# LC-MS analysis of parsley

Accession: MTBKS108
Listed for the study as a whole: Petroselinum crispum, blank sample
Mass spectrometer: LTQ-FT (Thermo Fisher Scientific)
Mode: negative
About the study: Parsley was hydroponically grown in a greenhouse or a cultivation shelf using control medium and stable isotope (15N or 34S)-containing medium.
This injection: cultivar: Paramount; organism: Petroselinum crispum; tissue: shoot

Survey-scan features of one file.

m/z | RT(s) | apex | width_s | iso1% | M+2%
1027.4590 | 3119 | 9.2e4 | 13 | - | -
697.2709 | 3119 | 6.4e4 | 13 | - | -
961.2380 | 3119 | 5.6e4 | 13 | - | -
1097.3755 | 3119 | 4.8e4 | 18 | - | -
353.1608 | 3119 | 3.5e4 | 13 | - | -
883.2225 | 3119 | 2.2e4 | 18 | - | -
875.3531 | 3123 | 5.0e4 | 18 | - | -
1117.3961 | 3123 | 3.8e4 | 21 | - | -
557.1859 | 3127 | 5.4e4 | 19 | - | -
1141.3985 | 3127 | 3.9e4 | 15 | - | -
647.2868 | 3127 | 2.6e4 | 15 | - | -
767.3755 | 3127 | 2.4e4 | 15 | - | -
427.1242 | 3127 | 2.1e4 | 19 | - | -
383.1343 | 3130 | 1.2e5 | 22 | - | -
603.1343 | 3130 | 6.1e4 | 20 | 65 | -
991.2474 | 3130 | 4.8e4 | 18 | - | -
1207.2701 | 3130 | 3.7e4 | 20 | - | -
699.2491 | 3134 | 6.8e4 | 20 | 37 | -
591.3394 | 3134 | 3.4e4 | 13 | - | -
573.2542 | 3134 | 3.2e4 | 37 | - | -
625.2702 | 3138 | 8.2e4 | 38 | 26 | -
709.1603 | 3138 | 4.9e4 | 17 | - | -
687.2878 | 3138 | 4.5e4 | 13 | - | -
649.3039 | 3138 | 3.4e4 | 17 | - | -
679.3547 | 3138 | 1.7e4 | 25 | - | -
253.0927 | 3138 | 1.0e4 | 77 | - | -
481.2285 | 3143 | 1.1e5 | 36 | - | -
781.1977 | 3143 | 7.9e4 | 13 | 38 | -
527.2429 | 3143 | 4.5e4 | 21 | - | -
817.2952 | 3143 | 2.3e4 | 17 | - | -
837.3673 | 3143 | 1.8e4 | 21 | - | -
567.2269 | 3147 | 5.0e4 | 46 | 38 | -
685.3798 | 3147 | 4.6e4 | 43 | - | -
617.2827 | 3147 | 2.8e4 | 41 | - | -
615.2655 | 3147 | 2.5e4 | 25 | - | -
523.2437 | 3147 | 1.7e4 | 43 | - | -
471.1292 | 3152 | 3.5e4 | 17 | - | -
639.1319 | 3152 | 3.3e4 | 17 | - | -
661.2777 | 3152 | 1.9e4 | 39 | - | -
607.1548 | 3152 | 1.3e4 | 48 | - | -
779.2031 | 3155 | 9.0e4 | 22 | 35 | -
751.1878 | 3155 | 6.4e4 | 28 | - | -
919.2872 | 3155 | 4.1e4 | 22 | 48 | 57
855.1975 | 3155 | 3.0e4 | 17 | - | -
501.2349 | 3155 | 2.0e4 | 36 | - | -
487.2531 | 3155 | 1.9e4 | 22 | - | -
207.0509 | 3155 | 9.9e3 | 179 | - | -
609.1457 | 3160 | 3.0e4 | 165 | - | -
503.2484 | 3160 | 1.7e4 | 62 | - | -
563.8367 | 3160 | 1.1e4 | 41 | - | -
635.1609 | 3165 | 5.6e4 | 28 | 34 | -
681.1650 | 3165 | 4.9e4 | 20 | - | -
595.2616 | 3165 | 2.4e4 | 24 | - | -
381.1191 | 3165 | 2.3e4 | 20 | - | -
631.2386 | 3165 | 2.2e4 | 60 | - | -
427.1248 | 3165 | 2.0e4 | 20 | - | -
581.2424 | 3165 | 1.1e4 | 30 | - | -
447.2237 | 3170 | 9.9e4 | 19 | - | -
781.2089 | 3170 | 8.4e4 | 28 | - | -
718.1749 | 3170 | 6.8e4 | 18 | 59 | -
674.1870 | 3170 | 2.2e4 | 22 | - | -
613.2485 | 3175 | 6.1e4 | 22 | 35 | -
775.3020 | 3179 | 1.2e5 | 20 | 41 | -
863.3342 | 3179 | 4.8e4 | 17 | - | -
991.3482 | 3179 | 3.1e4 | 35 | 45 | -
701.2659 | 3183 | 4.8e4 | 18 | - | -
855.1963 | 3183 | 4.5e4 | 15 | - | -
347.1711 | 3183 | 3.5e4 | 15 | - | -
487.1241 | 3183 | 3.0e4 | 41 | - | -
319.0820 | 3183 | 3.0e4 | 23 | - | -
607.3329 | 3183 | 3.0e4 | 28 | - | -
605.3188 | 3183 | 2.7e4 | 22 | - | -
485.2402 | 3183 | 1.8e4 | 33 | - | -
527.2484 | 3183 | 1.3e4 | 16 | - | -
873.2459 | 3183 | 1.2e4 | 13 | - | -
849.2417 | 3187 | 6.2e4 | 23 | 43 | -
977.3607 | 3187 | 2.0e4 | 23 | 57 | -
969.2284 | 3187 | 1.7e4 | 22 | 57 | -
821.2171 | 3187 | 1.7e4 | 16 | - | -
480.1730 | 3187 | 1.3e4 | 31 | - | -
993.3608 | 3190 | 4.8e4 | 22 | 49 | -
675.2660 | 3190 | 2.4e4 | 33 | - | -
591.3373 | 3190 | 1.0e4 | 33 | - | -
631.2190 | 3192 | 1.6e5 | 12 | - | -
541.2504 | 3192 | 1.5e5 | 18 | 22 | -
535.2397 | 3192 | 6.2e4 | 18 | - | -
567.2311 | 3192 | 5.8e4 | 27 | 22 | -
579.2294 | 3192 | 5.1e4 | 18 | - | -
583.1660 | 3192 | 4.5e4 | 18 | 23 | -
771.3808 | 3192 | 3.8e4 | 22 | 44 | -
614.1993 | 3192 | 1.4e4 | 21 | - | -
341.1230 | 3192 | 1.1e4 | 12 | - | -
645.2560 | 3196 | 7.0e4 | 19 | 36 | -
495.2441 | 3196 | 6.4e4 | 19 | 28 | -
509.1652 | 3196 | 4.1e4 | 16 | - | -
463.1616 | 3196 | 1.8e4 | 16 | - | -
903.2865 | 3196 | 1.8e4 | 18 | - | -
525.2285 | 3196 | 1.2e4 | 19 | - | -
518.8404 | 3196 | 9.7e3 | 46 | - | -
589.1555 | 3198 | 6.2e4 | 16 | 33 | -
507.1506 | 3198 | 4.4e4 | 14 | - | -
486.2190 | 3198 | 3.7e4 | 18 | - | -
455.1913 | 3198 | 2.9e4 | 19 | - | -
967.4249 | 3198 | 1.6e4 | 54 | - | -
649.3031 | 3198 | 1.3e4 | 14 | - | -
1120.6247 | 3198 | 1.3e4 | 44 | - | -
423.2230 | 3201 | 1.3e5 | 18 | 16 | -
471.1295 | 3201 | 8.4e4 | 33 | 25 | -
536.2039 | 3201 | 3.2e4 | 17 | - | -
589.3223 | 3201 | 2.9e4 | 18 | - | -
479.1570 | 3201 | 1.6e4 | 24 | - | -
781.2172 | 3201 | 1.6e4 | 22 | - | -
917.2496 | 3201 | 1.6e4 | 24 | - | -
481.2292 | 3206 | 6.1e4 | 21 | - | -
685.3806 | 3206 | 6.0e4 | 19 | - | -
229.0869 | 3206 | 2.5e4 | 19 | - | -
269.0878 | 3206 | 1.5e4 | 89 | - | -
613.2500 | 3211 | 1.1e5 | 18 | - | -
623.1983 | 3211 | 3.6e4 | 24 | - | -
587.1391 | 3211 | 1.9e4 | 32 | - | -
529.1347 | 3215 | 6.4e4 | 26 | - | -
815.2782 | 3215 | 6.2e4 | 17 | - | -
991.3458 | 3215 | 3.6e4 | 22 | - | -
719.2184 | 3215 | 3.1e4 | 18 | - | -
529.2268 | 3215 | 1.2e4 | 17 | - | -
283.1179 | 3215 | 1.1e4 | 30 | - | -
637.2713 | 3219 | 3.6e4 | 17 | - | -
487.2524 | 3219 | 2.4e4 | 26 | - | -
499.2144 | 3219 | 1.2e4 | 17 | - | -
803.2016 | 3223 | 1.6e5 | 21 | 41 | -
863.3352 | 3223 | 1.0e5 | 17 | 47 | -
500.2344 | 3223 | 3.3e4 | 30 | - | -
401.1812 | 3223 | 2.0e4 | 17 | - | -
615.2696 | 3223 | 2.0e4 | 31 | - | -
1049.3039 | 3223 | 1.8e4 | 30 | - | -
605.3256 | 3223 | 1.6e4 | 38 | - | -
399.1664 | 3223 | 1.4e4 | 22 | - | -
437.2389 | 3228 | 9.1e4 | 26 | 26 | -
877.2750 | 3228 | 7.8e4 | 22 | 53 | -
795.1773 | 3228 | 5.5e4 | 22 | - | -
635.1599 | 3228 | 4.1e4 | 26 | - | -
813.2244 | 3228 | 3.9e4 | 26 | 46 | -
501.2333 | 3228 | 2.9e4 | 34 | - | -
329.1063 | 3228 | 2.3e4 | 22 | - | -
661.2726 | 3228 | 1.5e4 | 43 | - | -
560.3270 | 3228 | 1.3e4 | 70 | - | -
503.2494 | 3228 | 1.3e4 | 22 | - | -
473.2147 | 3228 | 1.2e4 | 26 | - | -
525.2299 | 3228 | 1.0e4 | 25 | - | -
846.0884 | 3228 | 9.7e3 | 39 | - | -
579.2288 | 3232 | 1.2e5 | 18 | 34 | -
617.2610 | 3232 | 6.7e4 | 21 | 33 | -
733.2346 | 3232 | 4.0e4 | 17 | - | -
688.1832 | 3232 | 3.2e4 | 17 | 82 | -
403.1969 | 3232 | 2.7e4 | 18 | - | -
614.7429 | 3232 | 2.1e4 | 48 | - | -
614.2055 | 3232 | 1.6e4 | 43 | - | -
847.0748 | 3232 | 1.1e4 | 55 | - | -
827.1968 | 3236 | 2.6e4 | 30 | - | -
750.2100 | 3236 | 2.0e4 | 108 | - | -
964.8390 | 3236 | 2.0e4 | 66 | - | -
495.2441 | 3241 | 4.7e4 | 38 | 24 | -
625.2168 | 3241 | 3.3e4 | 25 | - | -
677.0254 | 3241 | 1.7e4 | 103 | - | -
558.2377 | 3241 | 1.5e4 | 21 | - | -
651.3221 | 3245 | 6.9e4 | 21 | - | -
771.3799 | 3245 | 4.6e4 | 21 | - | -
951.3361 | 3245 | 4.4e4 | 42 | 45 | -
935.3583 | 3245 | 2.5e4 | 21 | - | -
691.2610 | 3245 | 1.3e4 | 88 | - | -
993.3599 | 3248 | 9.6e4 | 21 | - | -
647.2738 | 3248 | 2.4e4 | 21 | - | -
577.2856 | 3253 | 1.1e5 | 26 | 26 | -
509.2233 | 3253 | 1.0e5 | 18 | - | -
517.1937 | 3253 | 8.5e4 | 18 | - | -
481.2292 | 3253 | 7.0e4 | 22 | - | -
471.1862 | 3253 | 3.6e4 | 22 | - | -
997.3328 | 3253 | 2.0e4 | 63 | - | -
551.3432 | 3258 | 3.8e4 | 51 | - | -
877.2814 | 3262 | 3.0e4 | 34 | 46 | -
677.2858 | 3262 | 2.1e4 | 22 | - | -
679.1498 | 3266 | 5.6e4 | 54 | - | -
686.1354 | 3266 | 2.2e4 | 16 | - | -
1021.3173 | 3271 | 1.1e5 | 16 | 57 | -
1025.2884 | 3271 | 5.8e4 | 12 | - | -
575.2699 | 3271 | 5.1e4 | 21 | 26 | -
551.2125 | 3271 | 4.6e4 | 12 | - | -
669.1446 | 3271 | 4.3e4 | 21 | - | -
497.2599 | 3271 | 1.1e4 | 25 | - | -
683.1614 | 3274 | 4.9e4 | 17 | - | -
371.1243 | 3274 | 4.0e4 | 21 | - | -
329.1051 | 3274 | 1.1e4 | 21 | - | -
680.1554 | 3278 | 1.6e4 | 42 | - | -
500.2346 | 3283 | 1.2e5 | 25 | 21 | -
597.2547 | 3283 | 1.1e5 | 21 | 29 | -
673.2517 | 3283 | 5.8e4 | 21 | 37 | -
909.3737 | 3283 | 5.8e4 | 30 | 53 | -
709.2698 | 3283 | 4.0e4 | 17 | - | -
473.2159 | 3283 | 3.7e4 | 21 | - | -
717.2237 | 3283 | 2.8e4 | 17 | - | -
1087.3918 | 3287 | 2.7e4 | 28 | 66 | -
671.2218 | 3287 | 1.9e4 | 36 | - | -
617.2592 | 3291 | 7.0e4 | 16 | 36 | -
616.2941 | 3291 | 1.3e4 | 33 | - | -
1081.4154 | 3296 | 3.3e4 | 29 | - | -
573.2572 | 3296 | 3.0e4 | 23 | - | -
294.1377 | 3299 | 3.0e4 | 19 | - | -
979.3499 | 3299 | 2.0e4 | 32 | - | -
837.4143 | 3299 | 1.9e4 | 16 | - | -
1067.3951 | 3303 | 1.5e5 | 15 | - | -
1003.2496 | 3303 | 7.2e4 | 23 | 58 | -
731.1835 | 3303 | 5.6e4 | 15 | 51 | -
747.0938 | 3307 | 2.7e4 | 44 | - | -
836.1945 | 3311 | 8.1e4 | 20 | 82 | -
562.0763 | 3311 | 3.5e4 | 40 | - | -
964.8362 | 3311 | 3.3e4 | 40 | - | -
163.0401 | 3311 | 3.1e4 | 24 | - | -
1208.2708 | 3311 | 2.9e4 | 24 | - | -
349.0925 | 3311 | 2.8e4 | 32 | - | -
1115.7678 | 3311 | 2.8e4 | 17 | - | -
111.4277 | 3311 | 2.6e4 | 24 | - | -
595.0845 | 3311 | 2.5e4 | 28 | - | -
1127.6697 | 3311 | 2.0e4 | 23 | - | -
745.2344 | 3314 | 1.6e5 | 17 | 36 | -
691.1502 | 3314 | 4.4e4 | 29 | - | -
469.1507 | 3314 | 4.4e4 | 29 | - | -
1149.4789 | 3314 | 2.5e4 | 20 | - | -
739.2060 | 3314 | 2.5e4 | 24 | - | -
610.5744 | 3314 | 2.4e4 | 32 | - | -
179.0560 | 3314 | 1.7e4 | 226 | - | -
523.2177 | 3314 | 1.2e4 | 17 | - | -
657.0528 | 3318 | 3.3e4 | 36 | - | -
580.2305 | 3318 | 3.2e4 | 13 | - | -
516.9763 | 3318 | 2.6e4 | 25 | - | -
791.2405 | 3318 | 2.3e4 | 24 | - | -
557.0216 | 3318 | 2.0e4 | 28 | - | -
556.9243 | 3318 | 1.7e4 | 24 | - | -
557.3277 | 3318 | 9.9e3 | 24 | - | -
495.2443 | 3321 | 9.4e4 | 17 | - | -
829.2197 | 3321 | 7.9e4 | 21 | - | -
1007.3796 | 3321 | 6.4e4 | 13 | - | -
1207.2870 | 3321 | 4.3e4 | 28 | - | -
953.2687 | 3321 | 3.5e4 | 17 | - | -
614.1694 | 3321 | 2.5e4 | 54 | - | -
579.1118 | 3321 | 2.5e4 | 28 | - | -
673.2271 | 3321 | 2.3e4 | 25 | - | -
556.9839 | 3321 | 2.2e4 | 28 | - | -
437.2392 | 3324 | 1.5e5 | 24 | 25 | -
591.3385 | 3324 | 5.0e4 | 38 | - | -
957.3040 | 3328 | 3.3e4 | 17 | - | -
575.2700 | 3328 | 2.8e4 | 31 | - | -
223.0822 | 3328 | 1.6e4 | 111 | - | -
606.1535 | 3328 | 1.6e4 | 28 | - | -
473.2150 | 3328 | 1.2e4 | 21 | - | -
659.2726 | 3332 | 5.8e4 | 21 | - | -
837.2460 | 3332 | 5.3e4 | 14 | - | -
1067.3900 | 3332 | 4.4e4 | 14 | 52 | -
500.2344 | 3332 | 3.1e4 | 17 | - | -
679.3548 | 3336 | 2.2e4 | 21 | - | -
609.1451 | 3336 | 1.4e4 | 14 | - | -
509.2600 | 3338 | 9.1e4 | 18 | 19 | -
181.0716 | 3338 | 6.6e4 | 2422 | - | -
572.2564 | 3338 | 4.8e4 | 21 | 32 | -
597.2549 | 3338 | 2.3e4 | 21 | - | -
592.3412 | 3338 | 1.4e4 | 28 | - | -
563.2130 | 3338 | 1.2e4 | 14 | - | -
819.2338 | 3342 | 1.2e5 | 17 | 38 | -
1201.3613 | 3342 | 6.2e4 | 17 | - | -
837.4135 | 3342 | 3.7e4 | 25 | - | -
651.1492 | 3342 | 2.9e4 | 49 | - | -
581.2441 | 3342 | 1.8e4 | 31 | - | -
680.1533 | 3342 | 1.4e4 | 31 | - | -
799.3390 | 3346 | 1.5e5 | 14 | - | -
355.1757 | 3346 | 1.4e5 | 17 | 20 | -
399.1663 | 3346 | 7.9e4 | 17 | - | -
979.3442 | 3346 | 4.5e4 | 17 | - | -
1246.4435 | 3349 | 5.6e4 | 13 | - | -
677.0272 | 3352 | 4.3e4 | 20 | - | -
1285.2648 | 3355 | 8.5e4 | 12 | - | -
123.0365 | 3358 | 1.0e5 | 20 | - | -
615.9611 | 3358 | 3.0e4 | 17 | - | -
1265.3276 | 3361 | 9.9e4 | 17 | - | -
615.0319 | 3361 | 8.4e4 | 20 | - | -
1232.8217 | 3361 | 6.5e4 | 11 | - | -
1255.2849 | 3361 | 5.6e4 | 11 | - | -
614.9192 | 3361 | 5.2e4 | 24 | - | -
615.5227 | 3361 | 4.0e4 | 20 | - | -
1053.4271 | 3364 | 8.9e4 | 11 | 73 | -
614.9552 | 3364 | 5.4e4 | 17 | 69 | -
483.2433 | 3366 | 9.8e4 | 16 | - | -
563.8403 | 3375 | 1.0e5 | 34 | - | -
560.3209 | 3375 | 9.3e4 | 37 | - | -
516.9756 | 3378 | 1.3e5 | 43 | - | -
1114.5742 | 3378 | 1.2e5 | 26 | - | -
673.2261 | 3378 | 9.9e4 | 43 | - | -
1122.3741 | 3378 | 9.0e4 | 26 | - | -
1113.7456 | 3378 | 5.8e4 | 20 | - | -
750.2139 | 3382 | 1.6e5 | 40 | - | -
1114.3323 | 3382 | 1.4e5 | 20 | - | -
223.2617 | 3382 | 9.2e4 | 23 | - | -
556.9252 | 3382 | 5.9e4 | 30 | - | -
1114.1043 | 3382 | 5.7e4 | 30 | - | -
612.6490 | 3384 | 1.6e5 | 49 | - | -
561.2050 | 3384 | 1.1e5 | 17 | - | -
111.4278 | 3384 | 1.1e5 | 33 | - | -
1125.8901 | 3384 | 1.0e5 | 18 | - | -
518.8394 | 3384 | 5.9e4 | 52 | - | -
1120.6227 | 3387 | 1.5e5 | 23 | - | -
349.0934 | 3387 | 1.2e5 | 36 | - | -
1114.4576 | 3387 | 9.0e4 | 23 | - | -
562.0760 | 3390 | 1.6e5 | 43 | - | -
614.7444 | 3390 | 1.6e5 | 52 | - | -
1124.1254 | 3390 | 1.2e5 | 22 | - | -
163.0400 | 3390 | 9.4e4 | 44 | - | -
655.1030 | 3390 | 8.9e4 | 34 | - | -
557.2735 | 3390 | 7.5e4 | 36 | - | -
556.9542 | 3390 | 5.9e4 | 37 | - | -
557.2194 | 3392 | 1.5e5 | 38 | - | -
481.1353 | 3392 | 9.6e4 | 29 | - | -
557.2542 | 3392 | 8.2e4 | 41 | - | -
557.0202 | 3396 | 8.6e4 | 33 | - | -
1208.2743 | 3398 | 5.7e4 | 19 | - | -
1153.2234 | 3401 | 9.1e4 | 13 | - | -
557.3560 | 3401 | 2.4e4 | 10 | - | -
1137.2346 | 3405 | 5.4e4 | 17 | - | -
629.2609 | 3409 | 1.6e5 | 20 | 40 | -
943.2642 | 3417 | 6.0e4 | 17 | - | -
227.0771 | 3417 | 1.7e4 | 533 | - | -
787.2442 | 3421 | 4.6e4 | 22 | - | -
513.2001 | 3421 | 3.1e4 | 18 | - | -
543.1487 | 3421 | 2.1e4 | 27 | - | -
179.0559 | 3421 | 1.4e4 | 952 | - | -
587.1401 | 3426 | 1.4e5 | 30 | 30 | -
757.4011 | 3426 | 4.5e4 | 21 | 36 | -
1189.2662 | 3431 | 1.4e5 | 21 | 61 | 23
572.1345 | 3431 | 1.0e5 | 21 | 64 | -
594.1297 | 3431 | 1.0e5 | 21 | 61 | -
605.1501 | 3431 | 4.2e4 | 139 | - | -
829.2198 | 3431 | 1.7e4 | 20 | - | -
571.1461 | 3431 | 1.5e4 | 21 | - | -
741.3669 | 3435 | 3.2e4 | 20 | - | -
591.3365 | 3435 | 1.2e4 | 35 | - | -
1248.3214 | 3435 | 9.7e3 | 30 | - | -
649.1401 | 3438 | 1.4e5 | 215 | 29 | -
801.2017 | 3438 | 3.1e4 | 21 | 42 | -
679.1493 | 3438 | 2.4e4 | 59 | - | -
1247.2995 | 3438 | 2.4e4 | 16 | - | -
657.2557 | 3438 | 1.6e4 | 30 | - | -
973.3297 | 3438 | 1.4e4 | 21 | - | -
995.3772 | 3438 | 1.2e4 | 25 | - | -
483.2446 | 3442 | 1.3e5 | 16 | - | -
437.2390 | 3442 | 4.8e4 | 16 | - | -
679.1512 | 3442 | 2.3e4 | 292 | - | -
659.2748 | 3442 | 1.8e4 | 39 | - | -
675.2657 | 3442 | 9.7e3 | 30 | - | -
487.2555 | 3446 | 1.5e4 | 30 | - | -
855.2337 | 3451 | 6.6e4 | 18 | 44 | -
269.0876 | 3451 | 1.3e4 | 703 | - | -
613.2490 | 3456 | 9.4e4 | 22 | 37 | -
833.2474 | 3456 | 7.1e4 | 22 | 43 | -
589.3218 | 3456 | 3.8e4 | 25 | 36 | -
523.2161 | 3456 | 1.6e4 | 43 | - | -
545.3294 | 3456 | 9.6e3 | 29 | - | -
617.1757 | 3460 | 2.1e4 | 25 | - | -
609.1451 | 3460 | 1.6e4 | 80 | - | -
861.2429 | 3464 | 5.9e4 | 18 | 39 | -
629.2432 | 3464 | 3.1e4 | 15 | - | -
639.2861 | 3464 | 2.0e4 | 18 | - | -
645.2552 | 3464 | 1.8e4 | 18 | - | -
225.0614 | 3468 | 2.3e4 | 600 | - | -
1071.3912 | 3468 | 1.7e4 | 14 | - | -
973.3456 | 3468 | 1.6e4 | 14 | - | -
599.2500 | 3468 | 1.4e4 | 14 | - | -
555.0839 | 3468 | 1.0e4 | 21 | - | -
817.2558 | 3471 | 2.9e4 | 18 | 57 | -
1087.3026 | 3471 | 2.8e4 | 22 | - | -
1124.1197 | 3471 | 1.3e4 | 58 | - | -
333.1919 | 3471 | 1.3e4 | 14 | - | -
366.0822 | 3471 | 1.2e4 | 25 | - | -
1029.2666 | 3475 | 8.1e4 | 22 | 59 | -
1062.3552 | 3475 | 2.8e4 | 26 | - | -
307.0824 | 3475 | 2.6e4 | 29 | - | -
325.0929 | 3475 | 2.3e4 | 21 | - | -
571.0541 | 3475 | 2.0e4 | 18 | - | -
962.2508 | 3475 | 1.7e4 | 79 | - | -
1132.3797 | 3475 | 1.6e4 | 14 | - | -
643.1268 | 3475 | 1.5e4 | 26 | - | -
163.0399 | 3475 | 1.5e4 | 25 | - | -
610.5724 | 3475 | 1.2e4 | 42 | - | -
1029.2642 | 3478 | 7.7e4 | 37 | 61 | -
659.2327 | 3478 | 7.0e4 | 25 | 42 | -
427.1400 | 3478 | 2.3e4 | 21 | - | -
357.1911 | 3478 | 2.0e4 | 21 | - | -
926.4869 | 3478 | 1.8e4 | 14 | - | -
873.3167 | 3478 | 1.2e4 | 14 | - | -
967.4370 | 3478 | 1.1e4 | 26 | - | -
403.1971 | 3482 | 1.5e4 | 22 | - | -
501.1415 | 3486 | 1.2e4 | 23 | - | -
933.3198 | 3490 | 2.6e4 | 20 | - | -
1117.2780 | 3490 | 1.5e4 | 32 | - | -
